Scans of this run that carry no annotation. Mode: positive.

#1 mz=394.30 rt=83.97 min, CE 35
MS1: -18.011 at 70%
strong (>30%): 341.325 345.296 376.341 377.299
medium (5-30%): 243.196 269.245 306.073 319.315 338.185 367.340

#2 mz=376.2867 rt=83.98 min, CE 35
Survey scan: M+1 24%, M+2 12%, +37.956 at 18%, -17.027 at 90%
strong (>30%): 326.930 341.223 358.218 359.116
medium (5-30%): 152.926 209.091 251.146 345.273 348.193
weak (<5%): 136.975

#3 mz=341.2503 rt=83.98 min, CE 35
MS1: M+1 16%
strong (>30%): 325.210
medium (5-30%): 307.100
weak (<5%): 326.067

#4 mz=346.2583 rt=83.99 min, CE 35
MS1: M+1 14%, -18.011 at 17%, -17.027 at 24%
strong (>30%): 275.136 279.233 310.235 328.260 329.173
medium (5-30%): 149.093 237.186 240.978 251.207 293.343

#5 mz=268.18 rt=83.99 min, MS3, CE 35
strong (>30%): 212.130
medium (5-30%): 252.321
weak (<5%): 121.121

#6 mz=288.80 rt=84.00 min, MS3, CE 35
strong (>30%): 97.427 126.876 252.978

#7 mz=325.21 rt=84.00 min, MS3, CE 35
strong (>30%): 307.296
medium (5-30%): 169.121 171.047 184.202 185.104 247.101
weak (<5%): 108.983 128.810 143.049 156.892

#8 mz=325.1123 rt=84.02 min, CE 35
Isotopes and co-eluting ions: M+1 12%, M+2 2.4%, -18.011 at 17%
strong (>30%): 268.162 269.208 288.991
medium (5-30%): 162.915 253.030 271.012 288.208 307.097
weak (<5%): 144.844 258.929

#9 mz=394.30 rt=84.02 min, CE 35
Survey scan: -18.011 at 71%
strong (>30%): 341.357 376.211 377.260
medium (5-30%): 131.128 214.852 243.174 253.289 257.027 271.212 334.212

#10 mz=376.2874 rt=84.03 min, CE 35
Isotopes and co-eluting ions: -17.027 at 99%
strong (>30%): 341.243 358.114 359.087
medium (5-30%): 156.955 180.968 267.298 316.997 327.147 330.379 361.143

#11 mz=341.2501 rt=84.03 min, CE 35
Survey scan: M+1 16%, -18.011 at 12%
strong (>30%): 325.195
medium (5-30%): 307.291
weak (<5%): 249.196

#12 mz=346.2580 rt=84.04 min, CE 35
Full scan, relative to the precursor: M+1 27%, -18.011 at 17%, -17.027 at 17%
strong (>30%): 328.294
medium (5-30%): 123.162 148.918 185.126 209.084 237.148 275.250 310.703 319.659 329.341

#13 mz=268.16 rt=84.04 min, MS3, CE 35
strong (>30%): 212.113
medium (5-30%): 252.365
weak (<5%): 213.231

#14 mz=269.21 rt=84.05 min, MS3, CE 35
strong (>30%): 212.344 213.058
weak (<5%): 183.275

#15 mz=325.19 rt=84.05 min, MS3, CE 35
strong (>30%): 307.266
medium (5-30%): 117.062 124.399 171.074 185.028 247.154 283.180 289.543
weak (<5%): 128.806 135.048

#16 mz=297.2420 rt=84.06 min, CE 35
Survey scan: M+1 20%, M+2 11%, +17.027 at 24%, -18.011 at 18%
strong (>30%): 279.292
medium (5-30%): 197.243 211.222 239.241
weak (<5%): 179.049 183.133 237.186 243.137 255.124 260.915

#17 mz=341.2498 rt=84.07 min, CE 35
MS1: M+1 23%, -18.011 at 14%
strong (>30%): 325.251
medium (5-30%): 307.162
weak (<5%): 150.875 247.292 294.199

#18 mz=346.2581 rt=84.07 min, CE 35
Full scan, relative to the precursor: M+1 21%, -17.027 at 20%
strong (>30%): 328.220
medium (5-30%): 211.150 235.292 238.998 275.101 279.297 296.760 309.769 311.000 329.166

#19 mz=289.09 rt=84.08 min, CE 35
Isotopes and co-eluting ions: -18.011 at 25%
strong (>30%): 126.956 271.085
medium (5-30%): 145.063 198.940 211.092 215.047 223.087 227.169 253.125 279.823

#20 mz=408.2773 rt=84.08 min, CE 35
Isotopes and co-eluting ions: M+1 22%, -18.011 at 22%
strong (>30%): 227.285 333.360 341.224 359.207 367.287 390.273 391.006 392.431 403.837
medium (5-30%): 269.228

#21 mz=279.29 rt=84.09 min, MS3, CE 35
strong (>30%): 147.006 183.328 203.085 209.248 219.174 221.098 237.136 243.079 261.325
medium (5-30%): 162.997

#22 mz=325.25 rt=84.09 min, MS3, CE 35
strong (>30%): 307.339
medium (5-30%): 157.012 185.026 223.446 241.297 247.214 279.286
weak (<5%): 123.266 165.166 183.213

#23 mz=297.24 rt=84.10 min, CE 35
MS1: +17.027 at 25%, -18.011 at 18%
strong (>30%): 279.233
medium (5-30%): 195.082 239.259 251.078 260.994 277.732
weak (<5%): 122.909 150.812 221.262 288.119

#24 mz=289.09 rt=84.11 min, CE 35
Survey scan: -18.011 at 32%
strong (>30%): 126.852 252.931 271.083
medium (5-30%): 144.856 211.236 235.047 242.964 244.138 271.785 280.178

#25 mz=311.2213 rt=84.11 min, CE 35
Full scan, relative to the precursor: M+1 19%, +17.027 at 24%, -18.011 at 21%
strong (>30%): 293.197
medium (5-30%): 181.072 185.003 190.992 195.084 223.038 253.080 275.144
weak (<5%): 149.005 251.186

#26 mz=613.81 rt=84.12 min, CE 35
strong (>30%): 283.172 396.332 404.054 509.368 567.035 577.221 595.424 596.156
medium (5-30%): 442.307 594.755

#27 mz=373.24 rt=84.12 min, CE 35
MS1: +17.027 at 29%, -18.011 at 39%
strong (>30%): 355.215
medium (5-30%): 179.007 200.143 210.985 257.246 279.258 282.751 337.285 339.351
weak (<5%): 271.215

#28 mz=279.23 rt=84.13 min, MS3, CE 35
strong (>30%): 261.246
medium (5-30%): 119.199 149.014 185.287 195.075 203.228 218.994 221.207 243.299 251.459

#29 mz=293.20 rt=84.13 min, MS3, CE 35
strong (>30%): 251.171 275.109
medium (5-30%): 153.163 155.153 191.499 197.366 208.937 233.315 235.264 265.393

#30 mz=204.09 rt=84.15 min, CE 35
strong (>30%): 113.980 137.989 167.981 186.075
medium (5-30%): 95.962 125.886 143.895 150.049 155.923
weak (<5%): 126.912

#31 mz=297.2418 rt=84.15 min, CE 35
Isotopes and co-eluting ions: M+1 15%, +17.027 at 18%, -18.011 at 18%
strong (>30%): 279.118
medium (5-30%): 239.153 261.228
weak (<5%): 127.044 139.025 179.127 213.189 237.162 243.229 288.225

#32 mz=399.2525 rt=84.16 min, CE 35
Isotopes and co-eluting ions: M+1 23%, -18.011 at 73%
strong (>30%): 297.064 311.298 381.322
medium (5-30%): 255.167 283.133 285.099 299.181 313.142 363.382 380.709

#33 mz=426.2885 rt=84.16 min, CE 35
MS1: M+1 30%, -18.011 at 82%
strong (>30%): 408.215
medium (5-30%): 340.256 357.321 364.174 380.173 390.397 409.417
weak (<5%): 177.059 280.318 389.727

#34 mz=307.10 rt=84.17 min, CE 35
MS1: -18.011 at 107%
strong (>30%): 144.966 271.140 289.099
medium (5-30%): 126.925 198.966 240.934 242.965 253.115 261.084 278.939

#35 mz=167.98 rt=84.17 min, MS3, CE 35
strong (>30%): 110.025 125.910 138.028 149.841
medium (5-30%): 71.074 97.975 122.156
weak (<5%): 109.141 126.905

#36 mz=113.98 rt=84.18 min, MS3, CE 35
strong (>30%): 95.958

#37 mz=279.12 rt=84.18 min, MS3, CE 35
strong (>30%): 221.053 237.165 261.301
medium (5-30%): 94.930 123.032 130.877 159.183 173.075 219.491 243.129

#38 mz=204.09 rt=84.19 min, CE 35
strong (>30%): 113.983 167.970
medium (5-30%): 95.955 126.049 137.928 143.907 149.925 156.047 186.038
weak (<5%): 109.925

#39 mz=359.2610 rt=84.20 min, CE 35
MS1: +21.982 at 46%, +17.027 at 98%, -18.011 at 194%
strong (>30%): 341.211
medium (5-30%): 251.220 265.233
weak (<5%): 237.157 247.279 269.160 339.355

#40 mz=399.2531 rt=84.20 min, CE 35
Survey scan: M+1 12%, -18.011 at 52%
strong (>30%): 311.243 381.285
medium (5-30%): 241.147 255.080 269.240 283.263 297.195 299.281 339.307 363.407

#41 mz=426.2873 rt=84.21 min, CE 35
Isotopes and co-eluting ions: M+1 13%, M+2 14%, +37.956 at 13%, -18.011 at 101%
strong (>30%): 391.344 408.065
medium (5-30%): 147.060 221.089 244.225 245.161 345.716 363.969 365.278 409.315

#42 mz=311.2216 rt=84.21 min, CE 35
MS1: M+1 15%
strong (>30%): 293.155
medium (5-30%): 184.969 275.243
weak (<5%): 195.084 223.072 238.730 251.170 253.134 265.170 267.241

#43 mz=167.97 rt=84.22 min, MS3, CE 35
strong (>30%): 109.922 126.047 150.008
medium (5-30%): 122.028 127.021 137.946 139.963
weak (<5%): 97.659 108.149 123.986

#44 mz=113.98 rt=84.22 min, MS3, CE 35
strong (>30%): 95.946

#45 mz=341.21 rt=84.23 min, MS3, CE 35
strong (>30%): 135.127 246.931 323.333
medium (5-30%): 159.089 176.910 187.397 215.153 233.337 240.992 251.301

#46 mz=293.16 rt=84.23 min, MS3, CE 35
strong (>30%): 235.126 257.385 275.254
medium (5-30%): 152.847 179.096 180.644 194.925 197.247 209.254 249.469

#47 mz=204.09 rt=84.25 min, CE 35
strong (>30%): 113.965 138.005 167.964
medium (5-30%): 95.900 125.941 144.065 150.031 155.998 186.072
weak (<5%): 161.967

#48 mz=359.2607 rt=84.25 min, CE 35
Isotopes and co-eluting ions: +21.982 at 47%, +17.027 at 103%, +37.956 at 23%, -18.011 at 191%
strong (>30%): 341.319
medium (5-30%): 265.020 339.322 350.269
weak (<5%): 229.278 255.183 261.134 263.297 327.075 328.105

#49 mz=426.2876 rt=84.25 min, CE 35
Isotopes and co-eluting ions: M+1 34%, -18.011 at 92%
strong (>30%): 408.186
medium (5-30%): 210.131 322.354 372.339 389.941 390.973 409.431 410.903
weak (<5%): 278.270 369.086

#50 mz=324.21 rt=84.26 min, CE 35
strong (>30%): 268.161
weak (<5%): 212.184

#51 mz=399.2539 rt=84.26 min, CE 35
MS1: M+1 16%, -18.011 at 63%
strong (>30%): 311.245 381.437
medium (5-30%): 241.223 255.285 269.139 283.158 297.166 299.156 308.972 313.254

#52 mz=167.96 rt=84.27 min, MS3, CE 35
strong (>30%): 109.959 125.928 149.958
medium (5-30%): 122.044 127.028 137.988 139.820
weak (<5%): 99.040 124.073 124.907

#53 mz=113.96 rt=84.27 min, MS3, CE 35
strong (>30%): 95.987

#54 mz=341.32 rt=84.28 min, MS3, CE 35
strong (>30%): 145.049 185.232 233.369 299.229 305.259 323.309
medium (5-30%): 134.956 203.319 231.503 251.190

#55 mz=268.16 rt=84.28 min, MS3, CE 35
strong (>30%): 212.121
medium (5-30%): 252.170
weak (<5%): 184.116

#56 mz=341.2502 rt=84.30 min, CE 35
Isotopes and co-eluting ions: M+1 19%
strong (>30%): 323.255
medium (5-30%): 247.203
weak (<5%): 121.056 134.999 149.123 172.867 217.226 305.265

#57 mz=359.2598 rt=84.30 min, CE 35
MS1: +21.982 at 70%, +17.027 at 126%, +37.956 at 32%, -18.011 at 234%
strong (>30%): 341.203
medium (5-30%): 251.219 265.202
weak (<5%): 187.068 247.284 315.314 323.346

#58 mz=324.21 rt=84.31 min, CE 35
strong (>30%): 268.169
weak (<5%): 212.175

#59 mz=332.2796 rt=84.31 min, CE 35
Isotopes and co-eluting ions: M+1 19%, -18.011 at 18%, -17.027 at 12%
strong (>30%): 279.278 314.841
medium (5-30%): 131.105 160.137 223.167 242.821 253.271 297.092 301.022 314.146

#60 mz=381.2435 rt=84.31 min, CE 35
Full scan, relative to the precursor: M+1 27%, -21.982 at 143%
strong (>30%): 363.267
medium (5-30%): 200.057
weak (<5%): 272.000 290.696 344.277 364.372 371.961

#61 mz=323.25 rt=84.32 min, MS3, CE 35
strong (>30%): 169.074 183.110 197.051 245.212 247.284 305.227
medium (5-30%): 223.092 239.181 287.438 295.388

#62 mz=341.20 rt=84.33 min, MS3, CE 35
strong (>30%): 323.285
medium (5-30%): 107.119 121.006 149.077 186.997 201.002 233.190 247.070 251.366 305.254

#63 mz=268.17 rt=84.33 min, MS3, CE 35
strong (>30%): 212.022
medium (5-30%): 252.112

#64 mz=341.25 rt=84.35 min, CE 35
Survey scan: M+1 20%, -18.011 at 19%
strong (>30%): 323.377
medium (5-30%): 216.967 247.258
weak (<5%): 147.028 160.940 162.961 211.030 231.095 299.162

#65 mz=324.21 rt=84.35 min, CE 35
strong (>30%): 268.171
weak (<5%): 212.150

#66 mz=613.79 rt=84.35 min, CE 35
strong (>30%): 443.401 595.122 596.439
medium (5-30%): 253.182 345.787 364.039 379.194 448.228 493.288 514.394

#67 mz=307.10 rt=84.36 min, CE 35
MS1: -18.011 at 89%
strong (>30%): 145.026 271.137 289.112
medium (5-30%): 243.076 248.727 252.971 260.952
weak (<5%): 174.030 183.151 230.923

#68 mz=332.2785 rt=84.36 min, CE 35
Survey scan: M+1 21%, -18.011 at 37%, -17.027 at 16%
strong (>30%): 195.206 279.203 314.205 315.067
medium (5-30%): 239.181 251.289 283.267 291.167 297.100 301.296

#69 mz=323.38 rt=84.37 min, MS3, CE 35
strong (>30%): 155.082 183.081 245.163 247.148 287.134 305.216
medium (5-30%): 131.002 185.072 197.299 303.375

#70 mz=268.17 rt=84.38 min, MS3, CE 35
strong (>30%): 212.067
medium (5-30%): 252.087
weak (<5%): 183.979

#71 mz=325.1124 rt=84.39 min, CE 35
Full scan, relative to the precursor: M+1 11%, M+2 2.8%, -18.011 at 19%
strong (>30%): 268.192 269.280 288.864 307.092
medium (5-30%): 162.866 247.064 258.934 271.033 280.934 297.167

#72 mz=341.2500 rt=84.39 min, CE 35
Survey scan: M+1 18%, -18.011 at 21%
strong (>30%): 323.239
medium (5-30%): 217.002 305.267
weak (<5%): 121.026 135.037 149.134 160.950 203.091

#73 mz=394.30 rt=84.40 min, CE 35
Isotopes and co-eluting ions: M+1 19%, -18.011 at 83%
strong (>30%): 341.289 376.440 377.333
medium (5-30%): 283.215 300.338 321.654 334.278 346.916 353.247 377.946

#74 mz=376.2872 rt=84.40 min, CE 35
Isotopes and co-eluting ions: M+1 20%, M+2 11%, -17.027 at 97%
strong (>30%): 341.384 358.068 359.051
medium (5-30%): 144.865 201.211 264.960 295.287 327.171 340.775 347.998

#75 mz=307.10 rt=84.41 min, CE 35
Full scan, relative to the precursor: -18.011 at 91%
strong (>30%): 145.024 289.120
medium (5-30%): 194.998 211.237 240.939 243.234 249.101 260.912 270.949 279.132

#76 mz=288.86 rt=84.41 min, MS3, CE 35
strong (>30%): 169.252 253.212 270.933

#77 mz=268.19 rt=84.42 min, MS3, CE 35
strong (>30%): 212.148
medium (5-30%): 252.180
weak (<5%): 213.120

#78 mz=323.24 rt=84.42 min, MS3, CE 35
strong (>30%): 183.094 247.337 305.327
medium (5-30%): 120.914 161.316 168.982 197.115 215.039 245.232 295.280

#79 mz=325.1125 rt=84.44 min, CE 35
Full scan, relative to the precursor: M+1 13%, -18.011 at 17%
strong (>30%): 268.179 269.243 288.824
medium (5-30%): 258.752 271.096 307.261
weak (<5%): 162.979 212.140 246.906 253.051

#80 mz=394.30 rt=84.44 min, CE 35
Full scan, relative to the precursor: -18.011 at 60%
strong (>30%): 341.382 376.224
medium (5-30%): 157.079 243.282 260.115 314.708 329.096 344.908 357.385 359.238

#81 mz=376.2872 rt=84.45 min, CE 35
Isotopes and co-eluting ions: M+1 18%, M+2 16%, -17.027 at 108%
strong (>30%): 341.234 358.987
medium (5-30%): 312.934 327.175 344.890 358.019
weak (<5%): 191.074 230.204 330.042 367.092

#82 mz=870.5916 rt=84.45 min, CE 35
strong (>30%): 852.723
medium (5-30%): 786.681 816.654 834.672
weak (<5%): 708.844

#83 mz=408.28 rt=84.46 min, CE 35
strong (>30%): 341.279 390.217 391.142
medium (5-30%): 143.083 242.064 266.275 271.192 323.308 362.297 399.065

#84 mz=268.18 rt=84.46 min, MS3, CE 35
strong (>30%): 212.086
medium (5-30%): 184.258
weak (<5%): 121.029

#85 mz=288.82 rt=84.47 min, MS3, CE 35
strong (>30%): 126.949 235.372 271.034
medium (5-30%): 253.078

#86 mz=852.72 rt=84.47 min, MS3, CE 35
strong (>30%): 786.705 816.689
medium (5-30%): 702.863 834.785
weak (<5%): 306.393 458.696 708.623 720.647 768.834 798.660

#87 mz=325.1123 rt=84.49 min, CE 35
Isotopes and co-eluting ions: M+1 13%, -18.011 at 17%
strong (>30%): 268.146 269.211 289.007
medium (5-30%): 162.818 212.127 270.998 288.352 307.115
weak (<5%): 252.974 259.057

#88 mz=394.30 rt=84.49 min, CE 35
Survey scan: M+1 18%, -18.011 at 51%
strong (>30%): 341.189 376.209
medium (5-30%): 199.122 213.213 299.206 327.390 344.853 359.145 362.989 377.406

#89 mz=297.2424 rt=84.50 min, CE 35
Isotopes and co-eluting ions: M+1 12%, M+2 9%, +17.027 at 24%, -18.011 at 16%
strong (>30%): 279.189
medium (5-30%): 196.979 237.077 239.163 261.125
weak (<5%): 183.152 211.163 225.188 243.184 251.165

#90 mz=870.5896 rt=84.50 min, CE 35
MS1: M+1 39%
strong (>30%): 852.667
medium (5-30%): 628.571 786.501 816.843 834.497

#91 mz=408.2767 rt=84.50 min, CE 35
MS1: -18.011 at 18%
strong (>30%): 341.188 390.282
medium (5-30%): 265.080 285.108 323.390 327.239 355.291 367.163 387.817 391.118

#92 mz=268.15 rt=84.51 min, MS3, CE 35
strong (>30%): 212.130
weak (<5%): 252.229

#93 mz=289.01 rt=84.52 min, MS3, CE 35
strong (>30%): 144.881 211.033 253.234 271.297
medium (5-30%): 199.088 232.832 235.046 241.108 252.152 261.158

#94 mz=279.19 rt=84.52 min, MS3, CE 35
strong (>30%): 261.226
medium (5-30%): 105.059 133.207 147.229 173.165 187.173 189.003 209.239 220.756 243.260

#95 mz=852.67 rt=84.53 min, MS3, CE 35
strong (>30%): 786.741 816.600 834.731
weak (<5%): 270.050

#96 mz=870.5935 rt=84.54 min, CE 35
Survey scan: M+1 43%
strong (>30%): 852.633
medium (5-30%): 722.538 786.579 834.626

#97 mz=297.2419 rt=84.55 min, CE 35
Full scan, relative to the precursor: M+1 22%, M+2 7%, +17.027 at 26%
strong (>30%): 279.160
medium (5-30%): 197.151 237.196 239.115 261.112
weak (<5%): 183.071 219.261 233.125 243.139 287.923

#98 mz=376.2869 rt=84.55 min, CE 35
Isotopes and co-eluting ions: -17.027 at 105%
strong (>30%): 341.358 359.106
medium (5-30%): 123.126 272.941 273.702 281.288 335.145 348.284 358.344
weak (<5%): 316.197

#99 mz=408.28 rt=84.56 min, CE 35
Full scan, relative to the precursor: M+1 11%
strong (>30%): 323.295 341.261 359.030 390.421
medium (5-30%): 227.008 304.238 345.199 351.375 355.200 391.352

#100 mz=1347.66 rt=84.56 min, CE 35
strong (>30%): 599.369
medium (5-30%): 381.327 554.655 816.853

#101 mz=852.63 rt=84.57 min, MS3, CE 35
strong (>30%): 786.629 816.687 834.620
medium (5-30%): 708.748 768.752 798.614

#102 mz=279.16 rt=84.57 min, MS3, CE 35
strong (>30%): 221.400 243.106 261.356
medium (5-30%): 120.920 130.943 135.212 147.120 168.748 203.258 237.231

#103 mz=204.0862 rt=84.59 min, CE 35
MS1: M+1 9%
strong (>30%): 113.976 167.960 186.060
medium (5-30%): 95.890 126.053 137.946 144.034 150.052 156.071 162.117

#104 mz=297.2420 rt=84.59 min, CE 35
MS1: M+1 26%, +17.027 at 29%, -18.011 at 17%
strong (>30%): 279.345
medium (5-30%): 197.102 239.007 243.275 254.969 255.945 261.191
weak (<5%): 121.013 183.090 251.112

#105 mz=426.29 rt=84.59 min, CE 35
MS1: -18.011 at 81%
strong (>30%): 408.091
medium (5-30%): 300.178 310.134 368.006 372.890 390.348 411.401 417.207
weak (<5%): 228.001 269.325

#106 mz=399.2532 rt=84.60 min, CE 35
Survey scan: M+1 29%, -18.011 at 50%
strong (>30%): 311.263 381.379
medium (5-30%): 228.133 255.112 269.223 277.320 282.134 297.308 313.187 347.298

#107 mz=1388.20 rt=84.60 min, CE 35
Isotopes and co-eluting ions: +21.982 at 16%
strong (>30%): 767.873 944.183 1074.757
medium (5-30%): 971.985

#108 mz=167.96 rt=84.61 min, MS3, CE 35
strong (>30%): 109.885 125.944 127.015 137.901 150.004
weak (<5%): 99.042 121.831

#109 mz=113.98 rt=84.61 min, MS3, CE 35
strong (>30%): 95.827

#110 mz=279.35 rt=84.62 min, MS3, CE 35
strong (>30%): 111.009 146.880 169.054 182.944 203.023 221.219 237.150 243.286 251.418 261.306

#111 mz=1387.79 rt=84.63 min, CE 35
strong (>30%): 822.453 1365.903
medium (5-30%): 653.725

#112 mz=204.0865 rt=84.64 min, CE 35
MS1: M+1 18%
strong (>30%): 113.962 137.991 167.924 186.067
medium (5-30%): 95.916 125.894 143.993 149.969 155.939
weak (<5%): 127.012

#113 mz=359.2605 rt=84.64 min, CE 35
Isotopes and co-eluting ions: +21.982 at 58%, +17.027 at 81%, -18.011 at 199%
strong (>30%): 341.240
medium (5-30%): 247.299 251.253 265.231
weak (<5%): 275.332 290.957 313.078 342.238

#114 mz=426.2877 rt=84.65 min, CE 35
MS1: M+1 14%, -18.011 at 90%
strong (>30%): 408.274
medium (5-30%): 281.196 296.140 354.353 380.093 390.873 395.202 409.504 410.970
weak (<5%): 325.193

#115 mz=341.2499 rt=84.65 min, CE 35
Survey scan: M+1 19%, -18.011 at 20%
strong (>30%): 325.259
medium (5-30%): 240.220
weak (<5%): 157.156 164.941 247.105 249.136 283.307 301.189 307.046 311.816

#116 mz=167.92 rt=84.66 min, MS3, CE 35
strong (>30%): 110.033 125.912 150.044
medium (5-30%): 98.101 127.159 137.634
weak (<5%): 122.169

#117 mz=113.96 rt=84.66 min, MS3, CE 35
strong (>30%): 95.952

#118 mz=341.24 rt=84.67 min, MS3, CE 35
strong (>30%): 323.326
medium (5-30%): 121.086 134.988 173.103 233.232 235.167 247.164 251.250 259.286 321.308

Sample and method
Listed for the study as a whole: food metagenome, blank sample
MS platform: LTQ-FT (Thermo Fisher Scientific)
Sample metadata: organism: food metagenome; food: Honey
Title: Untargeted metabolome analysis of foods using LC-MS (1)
